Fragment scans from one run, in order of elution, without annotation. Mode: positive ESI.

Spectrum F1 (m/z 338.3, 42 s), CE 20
[338.3,999]

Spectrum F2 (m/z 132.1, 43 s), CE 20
[69.1,326]
[86.1,999]
[89.1,401]

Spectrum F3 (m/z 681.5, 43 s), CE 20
[607.4,202]
[663.5,999]
[664.5,459]
[665.5,138]

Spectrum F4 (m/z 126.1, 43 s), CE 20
[84.0,999]

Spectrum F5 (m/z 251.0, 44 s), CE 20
[197.0,622]
[224.0,999]
[242.0,680]
[251.0,711]

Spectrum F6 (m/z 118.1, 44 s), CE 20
[72.1,999]

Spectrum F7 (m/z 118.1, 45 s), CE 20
[72.1,999]

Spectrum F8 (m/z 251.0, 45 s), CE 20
[197.0,466]
[224.0,999]
[242.0,737]
[251.0,338]

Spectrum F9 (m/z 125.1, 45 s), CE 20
[125.1,999]

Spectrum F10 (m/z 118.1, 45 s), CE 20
[72.1,999]

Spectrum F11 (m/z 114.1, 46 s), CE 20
[70.1,999]
[114.1,720]

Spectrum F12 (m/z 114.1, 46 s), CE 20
[70.1,999]
[114.1,846]

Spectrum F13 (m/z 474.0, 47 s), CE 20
[474.0,999]

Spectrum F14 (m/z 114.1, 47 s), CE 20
[70.1,999]
[114.1,839]

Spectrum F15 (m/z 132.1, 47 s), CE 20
[86.1,999]

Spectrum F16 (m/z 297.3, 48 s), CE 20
[129.1,999]

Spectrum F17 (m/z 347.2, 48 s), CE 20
[161.1,760]
[313.3,999]

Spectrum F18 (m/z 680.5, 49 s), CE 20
[607.4,213]
[663.5,999]
[664.5,485]

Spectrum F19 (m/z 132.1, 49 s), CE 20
[86.1,999]

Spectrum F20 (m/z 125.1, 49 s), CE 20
[125.1,999]

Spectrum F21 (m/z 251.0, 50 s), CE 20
[197.0,583]
[224.0,999]
[242.0,672]
[251.0,603]

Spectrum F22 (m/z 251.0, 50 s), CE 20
[197.0,531]
[224.0,999]
[242.0,754]
[251.0,354]

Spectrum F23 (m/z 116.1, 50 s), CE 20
[70.1,471]
[72.1,999]

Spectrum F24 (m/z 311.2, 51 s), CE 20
[91.1,999]
[149.0,309]
[311.2,456]

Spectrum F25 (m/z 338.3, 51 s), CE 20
[90.1,782]
[338.4,999]

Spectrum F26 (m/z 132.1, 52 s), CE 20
[86.1,999]

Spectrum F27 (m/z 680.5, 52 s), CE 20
[607.4,198]
[663.5,999]
[664.5,581]
[665.5,136]

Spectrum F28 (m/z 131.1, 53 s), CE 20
[69.1,156]
[86.1,999]
[89.1,208]
[131.1,149]

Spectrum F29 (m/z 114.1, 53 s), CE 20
[70.1,999]
[114.1,736]

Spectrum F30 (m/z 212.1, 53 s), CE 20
[212.1,999]

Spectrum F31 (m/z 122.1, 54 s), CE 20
[122.1,999]

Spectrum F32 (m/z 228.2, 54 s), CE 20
[81.1,710]
[95.1,999]
[109.1,626]

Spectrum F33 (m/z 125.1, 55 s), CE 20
[125.1,999]

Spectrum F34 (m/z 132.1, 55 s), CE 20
[86.1,999]

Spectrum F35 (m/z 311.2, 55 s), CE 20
[91.1,999]
[149.0,245]
[311.2,409]

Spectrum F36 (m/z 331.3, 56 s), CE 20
[91.1,999]
[149.0,324]

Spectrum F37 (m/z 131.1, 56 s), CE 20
[86.1,999]
[131.1,246]

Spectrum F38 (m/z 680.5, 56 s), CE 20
[607.4,205]
[608.4,140]
[663.5,999]
[664.5,557]
[665.5,99]

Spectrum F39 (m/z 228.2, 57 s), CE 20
[81.1,399]
[95.1,999]
[109.1,561]

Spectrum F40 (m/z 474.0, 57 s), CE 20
[474.0,999]

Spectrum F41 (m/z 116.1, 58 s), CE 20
[70.1,480]
[72.1,999]
[114.1,250]

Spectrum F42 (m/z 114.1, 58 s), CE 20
[70.1,811]
[114.1,999]

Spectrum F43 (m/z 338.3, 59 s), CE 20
[90.1,841]
[338.4,999]

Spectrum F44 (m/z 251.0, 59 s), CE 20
[197.0,436]
[224.0,999]
[242.0,759]
[251.0,363]

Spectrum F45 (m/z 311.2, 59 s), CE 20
[91.1,999]
[149.0,244]
[311.2,331]

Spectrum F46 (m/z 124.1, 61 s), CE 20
[84.0,999]

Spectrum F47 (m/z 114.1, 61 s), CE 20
[70.1,539]
[114.1,999]

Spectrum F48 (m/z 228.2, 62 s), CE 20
[67.1,361]
[81.1,560]
[95.1,999]

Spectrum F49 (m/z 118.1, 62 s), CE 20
[70.1,176]
[72.1,999]

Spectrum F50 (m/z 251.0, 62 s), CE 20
[197.0,905]
[224.0,999]
[242.0,727]
[251.0,580]

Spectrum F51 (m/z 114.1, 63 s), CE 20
[70.1,773]
[114.1,999]

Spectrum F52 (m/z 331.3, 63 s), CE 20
[91.1,999]
[149.0,183]

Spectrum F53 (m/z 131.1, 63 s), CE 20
[86.1,999]
[89.1,238]
[131.1,223]

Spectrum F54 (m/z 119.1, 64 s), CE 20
[72.1,999]

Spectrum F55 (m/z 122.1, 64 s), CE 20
[122.1,999]

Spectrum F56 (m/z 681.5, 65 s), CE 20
[607.4,283]
[608.4,102]
[663.5,999]
[664.5,599]
[665.5,120]

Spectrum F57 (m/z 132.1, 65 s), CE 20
[86.1,999]

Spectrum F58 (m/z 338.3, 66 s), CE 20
[90.1,580]
[338.3,999]

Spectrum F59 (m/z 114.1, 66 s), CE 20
[70.1,999]
[114.1,932]

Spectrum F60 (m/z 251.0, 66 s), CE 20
[197.0,637]
[224.0,999]
[242.0,627]
[251.0,543]

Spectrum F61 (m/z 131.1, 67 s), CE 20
[86.1,999]
[89.1,311]
[131.1,220]

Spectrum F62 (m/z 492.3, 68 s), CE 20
[363.2,621]
[419.2,497]
[475.3,999]
[476.3,221]

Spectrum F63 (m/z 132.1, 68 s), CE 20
[86.1,999]

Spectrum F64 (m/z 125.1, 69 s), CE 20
[125.1,999]

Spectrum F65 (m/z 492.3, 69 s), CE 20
[307.1,81]
[363.2,602]
[364.2,149]
[419.2,543]
[420.2,156]
[475.3,999]
[476.3,286]
[477.3,48]
[492.3,46]

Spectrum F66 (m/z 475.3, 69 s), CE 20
[363.2,999]
[419.2,627]
[475.3,539]

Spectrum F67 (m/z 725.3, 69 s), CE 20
[419.2,418]
[475.3,999]
[476.3,340]

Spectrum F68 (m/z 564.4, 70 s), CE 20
[90.1,999]
[475.3,751]

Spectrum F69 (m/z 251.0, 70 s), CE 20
[197.0,606]
[224.0,818]
[242.0,999]

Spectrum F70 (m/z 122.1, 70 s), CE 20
[122.1,999]

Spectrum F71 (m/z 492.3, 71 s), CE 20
[307.1,76]
[363.2,652]
[364.2,138]
[419.2,526]
[420.2,121]
[475.3,999]
[476.3,301]
[477.3,53]

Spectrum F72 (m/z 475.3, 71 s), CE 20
[307.1,327]
[363.2,999]
[364.2,305]
[419.2,612]
[420.2,191]
[475.3,679]

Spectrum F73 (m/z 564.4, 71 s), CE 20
[90.1,999]
[363.2,495]
[419.2,709]
[475.3,546]
[564.4,438]

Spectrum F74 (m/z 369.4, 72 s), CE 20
[109.1,264]
[161.1,237]
[369.4,999]

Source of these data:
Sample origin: Homo sapiens
Instrument: Bruker Impact II QqTOF
Study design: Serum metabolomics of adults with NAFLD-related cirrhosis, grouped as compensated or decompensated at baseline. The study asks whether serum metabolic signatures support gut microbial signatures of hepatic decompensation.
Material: serum
Clinical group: compensated NAFLD-related cirrhosis
Method: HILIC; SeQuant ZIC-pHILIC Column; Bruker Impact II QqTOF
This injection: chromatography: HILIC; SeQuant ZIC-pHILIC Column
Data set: Cirrhosis-related metabolomics study
Accession: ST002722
